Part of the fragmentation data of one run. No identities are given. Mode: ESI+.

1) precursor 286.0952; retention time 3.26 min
263.081	999
245.069	861
197.008	631
227.057	593
209.049	556
125.098	450
236.046	431
259.851	412
151.072	393
256.105	387
199.065	381
165.095	375
264.077	375
146.075	368
86.061	356
197.153	356
215.092	343
199.127	337

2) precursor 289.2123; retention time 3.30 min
170.154	999
289.215	299
128.073	181
177.055	174
265.146	174
268.087	162
287.075	162
262.137	159
284.098	159
197.073	154
105.037	152
262.070	147
186.145	142
141.077	140
283.094	140
254.076	138
102.091	133
229.054	133

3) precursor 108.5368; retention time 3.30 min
97.028	999
89.019	557
86.010	480

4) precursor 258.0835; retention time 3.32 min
258.085	999
247.064	472
229.058	461
160.005	375
214.984	355
157.091	345
198.084	314
230.053	304
241.112	299
247.101	299
148.120	289
176.046	284
203.035	279
103.037	274
107.048	269
123.014	264
143.001	259
183.111	259

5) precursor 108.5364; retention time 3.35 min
98.513	999
87.006	394
95.513	362
89.505	351
87.108	76
99.153	70

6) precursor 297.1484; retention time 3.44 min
279.139	999
229.075	821
247.084	720
105.033	614
211.075	553
107.050	522
133.063	507
230.060	497
239.238	456
286.129	446
257.249	406
295.151	390
95.082	385
199.085	380
197.047	375
236.929	375
230.090	370
197.012	365

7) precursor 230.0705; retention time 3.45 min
230.071	999
105.033	604
150.061	289
197.012	219
149.059	217
163.030	163
117.001	156
179.000	156
207.056	142
160.990	140
173.123	118
126.952	116
106.037	113
200.104	111
212.076	111
208.068	106
119.005	97
143.034	96

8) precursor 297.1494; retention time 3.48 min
279.138	999
133.064	904
212.073	720
237.091	646
257.245	550
191.109	503
265.159	469
230.018	455
195.099	428
183.068	401
228.146	387
152.041	380
155.081	380
160.995	380
239.125	380
259.095	374
278.157	374
280.144	374

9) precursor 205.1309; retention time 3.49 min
194.971	999
105.033	821
205.134	761
162.003	643
155.025	613
179.000	613
203.074	594
131.083	574
176.020	554
130.081	524
180.025	514
186.115	514
141.976	504
100.989	475
197.008	465
109.098	435
164.085	435
159.088	425

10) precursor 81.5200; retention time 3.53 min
79.017	999

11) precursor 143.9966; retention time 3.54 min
84.958	999
121.966	816
141.051	697
127.098	651
142.040	596
104.007	550
113.033	550
122.050	550
125.011	532
98.991	495
122.019	486
99.029	477
129.056	467
97.097	449
97.994	403
125.095	403
125.991	403
116.003	330

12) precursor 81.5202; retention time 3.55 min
79.017	999

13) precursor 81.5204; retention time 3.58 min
79.018	999
79.514	340
79.041	74

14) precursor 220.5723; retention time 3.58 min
105.032	999
209.064	658
218.074	483
198.073	464
199.017	451
160.990	419
195.043	406
200.065	387
180.933	380
205.999	380
110.078	374
182.063	374
200.090	367
204.968	367
197.008	361
186.088	354
198.003	342
183.082	335

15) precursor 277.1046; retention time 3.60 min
277.107	999
226.070	351
164.113	326
149.024	307
139.051	302
105.032	287
226.115	282
163.075	267
253.083	257
107.043	252
220.004	247
163.978	232
176.062	228
179.002	228
166.098	223
171.119	223
254.186	223
258.209	213

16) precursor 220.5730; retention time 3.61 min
215.027	999
209.082	520
201.953	493
214.087	479
120.085	465
109.102	459
105.028	445
177.079	431
197.012	417
133.068	410
208.088	397
184.143	390
209.074	390
123.080	376
211.081	363
203.116	342
178.898	335
201.095	335

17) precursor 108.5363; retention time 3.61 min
98.016	999
97.031	916
96.009	874
87.003	860
87.018	777
99.051	638

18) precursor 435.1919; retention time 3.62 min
435.191	999
107.048	177
417.185	132
121.040	127
418.184	107
139.051	100
433.215	93
380.032	87
420.219	83
160.995	78
383.120	77
105.129	75
344.133	73
168.998	70
360.998	70
379.246	68
428.192	68
201.076	66

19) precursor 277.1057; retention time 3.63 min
277.106	999
226.046	519
275.125	443
226.121	424
244.141	392
169.047	386
139.049	373
195.026	373
260.117	373
254.107	367
217.109	360
105.031	354
110.070	354
189.094	354
243.154	354
266.115	348
248.027	341
107.052	335

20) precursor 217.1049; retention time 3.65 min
217.104	999
105.033	624
158.079	332
204.051	308
176.939	210
195.049	207
179.001	192
175.037	189
199.104	183
155.114	180
136.921	177
160.990	174
130.998	158
193.049	146
187.131	143
187.041	137
201.115	128
133.932	125

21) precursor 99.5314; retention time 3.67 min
79.020	999
86.999	843
97.987	765
97.027	656
88.020	406
97.076	219

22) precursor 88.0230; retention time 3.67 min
87.003	999
88.026	613

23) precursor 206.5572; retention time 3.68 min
105.032	999
176.056	631
197.008	579
169.063	570
84.956	561
147.996	543
183.965	517
183.014	508
195.049	500
185.083	491
160.987	473
152.935	464
155.069	456
196.091	456
165.051	447
143.992	421
137.059	403
187.087	403

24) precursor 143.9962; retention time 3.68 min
125.984	999
104.005	828
122.018	790
124.039	714
121.960	590
125.098	504
84.957	466
133.934	409
103.956	380
143.996	380
97.991	361
130.083	333
126.044	86

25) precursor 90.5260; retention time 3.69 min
88.022	999
79.016	799
88.523	268
90.526	179
80.034	170
88.311	42

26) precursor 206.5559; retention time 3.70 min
195.049	999
197.018	505
105.032	461
175.079	450
197.095	427
162.036	405
125.989	366
191.123	366
149.101	355
161.017	355
151.079	350
145.106	339
166.054	339
189.045	339
197.137	339
143.997	316
165.113	316
184.989	294

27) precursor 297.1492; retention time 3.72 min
131.051	999
257.246	782
247.255	725
111.122	706
277.104	706
213.099	678
276.132	678
117.095	660
160.002	641
239.233	603
253.130	594
261.119	594
126.031	584
180.137	565
136.868	546
149.097	546
266.138	546
89.057	537

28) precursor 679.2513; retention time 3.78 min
365.138	999
337.104	541
366.140	205
261.105	59
367.138	58
338.108	57
629.720	39
443.129	33
474.482	30
506.561	29
133.137	28
236.104	27
130.085	27
402.250	27
89.057	26
493.526	26
516.137	25
339.115	25

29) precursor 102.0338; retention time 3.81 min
88.023	999
91.027	436
97.028	416
100.030	248
79.018	228
89.010	64
79.062	23

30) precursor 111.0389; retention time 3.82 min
88.023	999
97.028	806
78.995	432
99.011	419
87.002	412
100.013	406
104.112	406
79.018	361
98.015	361
109.032	354
95.049	335
100.064	213
99.971	206
79.075	193
97.054	110

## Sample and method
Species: Homo sapiens
Instrument: maXis (Bruker Daltonics maXis series)
Study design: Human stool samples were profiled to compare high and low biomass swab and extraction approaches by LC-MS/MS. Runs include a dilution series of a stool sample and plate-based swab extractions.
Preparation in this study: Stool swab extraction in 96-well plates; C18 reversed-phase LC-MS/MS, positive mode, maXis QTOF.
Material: human stool
Title: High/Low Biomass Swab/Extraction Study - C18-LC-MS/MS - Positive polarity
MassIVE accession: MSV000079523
